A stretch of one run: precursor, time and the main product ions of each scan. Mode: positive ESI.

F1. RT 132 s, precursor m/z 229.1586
HIGH:
86.1021, 116.0753
MID:
70.0718
LOW:
69.0764, 84.0859, 110.0780, 130.0882, 146.0726, 174.9860, 200.9509

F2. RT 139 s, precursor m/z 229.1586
HIGH:
86.1021, 116.0758
MID:
70.0717, 72.0876
LOW:
84.0871, 110.0773, 117.0788, 130.0900, 149.0632, 174.9890

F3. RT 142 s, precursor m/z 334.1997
HIGH:
102.0605, 130.0906, 175.1127
MID:
86.1025, 107.0554, 132.1067, 136.0804, 155.0866, 173.0966, 233.1557

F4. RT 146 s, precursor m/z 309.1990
HIGH:
137.1122, 221.1688, 264.2099, 266.1905
MID:
138.1152, 140.0748, 220.1844, 262.1943, 265.2133, 309.2024

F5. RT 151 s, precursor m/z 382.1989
HIGH:
120.0863, 173.1327
MID:
70.0704, 72.0885, 84.0508, 128.1123, 129.1089, 130.0919, 136.0829, 147.1162

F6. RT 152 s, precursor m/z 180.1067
HIGH:
103.0598, 120.0858
MID:
174.9907, 176.9860
LOW:
91.0601, 93.0739, 104.0582, 121.0886, 132.0494, 156.9801

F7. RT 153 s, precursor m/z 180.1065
HIGH:
103.0598, 120.0860
LOW:
91.0603, 93.0756, 104.0560, 105.0508, 121.0711, 160.0433, 174.9905, 176.9844

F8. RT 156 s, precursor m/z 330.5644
HIGH:
162.0597, 282.0315
MID:
163.0628, 220.0322, 238.0424, 256.0526, 264.0217
LOW:
202.0219, 210.0480, 246.0106

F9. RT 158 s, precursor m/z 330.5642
HIGH:
162.0597, 282.0321
MID:
163.0628, 220.0325, 238.0425, 256.0529, 264.0216
LOW:
202.0220, 210.0474, 246.0110

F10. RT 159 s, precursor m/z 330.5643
HIGH:
162.0598, 282.0322
MID:
163.0631, 210.0480, 220.0323, 238.0428, 256.0528, 264.0220
LOW:
202.0220, 254.0376

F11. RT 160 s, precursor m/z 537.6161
HIGH:
162.0598, 190.0545, 208.0647, 282.0323, 453.0633
MID:
163.0626, 264.0216, 454.0668, 471.0738
LOW:
300.0426

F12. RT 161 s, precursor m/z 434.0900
HIGH:
162.0595, 230.0462, 282.0321
MID:
190.0539, 208.0640, 264.0214
LOW:
163.0630, 231.0495, 246.0109, 300.0419

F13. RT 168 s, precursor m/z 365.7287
HIGH:
100.0813, 110.0763, 120.0851, 137.0651
MID:
72.0875, 158.0931, 173.1331, 187.1483, 236.1316, 250.1506

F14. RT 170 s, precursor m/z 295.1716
HIGH:
136.0806
MID:
84.0872, 86.1025, 107.0542, 110.0771, 119.0552, 120.0857, 129.1068, 130.0916, 147.1175

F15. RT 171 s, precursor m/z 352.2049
HIGH:
86.1015, 129.1069, 156.1077, 187.1487, 201.1279, 261.1596
MID:
130.0905, 136.0807, 141.1080, 147.1171

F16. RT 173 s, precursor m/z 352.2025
HIGH:
84.0867, 86.1022, 129.1068, 136.0807, 156.1067, 187.1487, 201.1272
MID:
130.0911, 182.0864, 261.1606

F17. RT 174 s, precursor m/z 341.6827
HIGH:
86.1027, 110.0763, 162.0594
MID:
84.0862, 116.0749, 120.0874, 129.1076, 130.0912, 136.0814, 137.0656

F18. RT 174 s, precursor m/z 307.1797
HIGH:
70.0719, 112.0922, 137.0648
MID:
84.0863, 86.1022, 110.0767, 120.0852, 170.1010, 264.2109, 307.1799

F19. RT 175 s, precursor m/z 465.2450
HIGH:
104.0581, 130.0911, 169.1385, 197.1336, 204.1393, 227.1060, 305.1851
MID:
70.0712, 129.1070, 199.1107

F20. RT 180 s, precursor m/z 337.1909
HIGH:
70.0716, 112.0923, 188.0865, 296.1623, 322.1434, 337.1898
MID:
86.1015, 130.0910, 162.0593, 289.2066

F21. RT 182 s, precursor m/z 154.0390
HIGH:
128.0543, 129.0613, 132.0490, 146.0648
MID:
102.0513, 104.0554, 130.0695, 144.0508
LOW:
133.0546, 145.0547

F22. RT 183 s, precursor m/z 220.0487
HIGH:
128.0544, 146.0651
MID:
118.0714, 132.0489, 184.0098, 186.0264, 202.0220, 204.0367
LOW:
107.0550, 162.0615

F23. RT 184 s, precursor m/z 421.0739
HIGH:
248.0268, 266.0368
MID:
136.0806, 146.0651, 222.0467, 230.0164, 238.0433, 240.0583, 267.0427, 284.0474

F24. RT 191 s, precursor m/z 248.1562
HIGH:
155.1226, 225.0951
MID:
84.0867, 91.0601, 107.0544, 112.1174, 113.0758, 131.0545, 210.0720, 226.0988

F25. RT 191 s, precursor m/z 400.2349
HIGH:
72.0878, 86.1014, 120.0856, 129.1078, 201.1281, 215.1433, 240.1369
MID:
84.0861, 110.0761, 173.1322

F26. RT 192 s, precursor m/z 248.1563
HIGH:
155.1229, 225.0953
MID:
84.0866, 107.0542, 112.1173, 113.0760, 120.0621, 131.0544, 210.0719, 226.0979

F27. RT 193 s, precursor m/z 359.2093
HIGH:
86.1029, 110.0766, 120.0855
MID:
70.0720, 84.0869, 130.0906, 136.0801, 156.0837, 201.1266, 255.1497

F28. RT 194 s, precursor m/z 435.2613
HIGH:
70.0723, 86.1027, 120.0864, 129.1079, 136.0811, 185.1684, 199.1124, 227.1066, 285.1052, 318.1794

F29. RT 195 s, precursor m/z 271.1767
HIGH:
107.0545, 112.1170, 150.0726, 155.1227, 191.0748
MID:
84.0867, 113.0767, 135.0490, 163.0803, 165.0960

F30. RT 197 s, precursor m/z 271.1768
HIGH:
107.0544, 112.1171, 150.0724, 155.1225, 191.0747
MID:
84.0869, 113.0753, 135.0490, 163.0800, 165.0948

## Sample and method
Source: Mus musculus
MS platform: impact
Study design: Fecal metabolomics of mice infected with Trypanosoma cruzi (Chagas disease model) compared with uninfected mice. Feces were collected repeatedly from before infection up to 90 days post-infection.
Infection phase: post
Latitude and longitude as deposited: 32.84 N, 117.26 W
Method: LC-MS C18 positive ESI, maXis Impact
Material: feces
Extract: 50% methanol
Health: healthy
Treatment: uninfected control
Time: day 7 post-infection
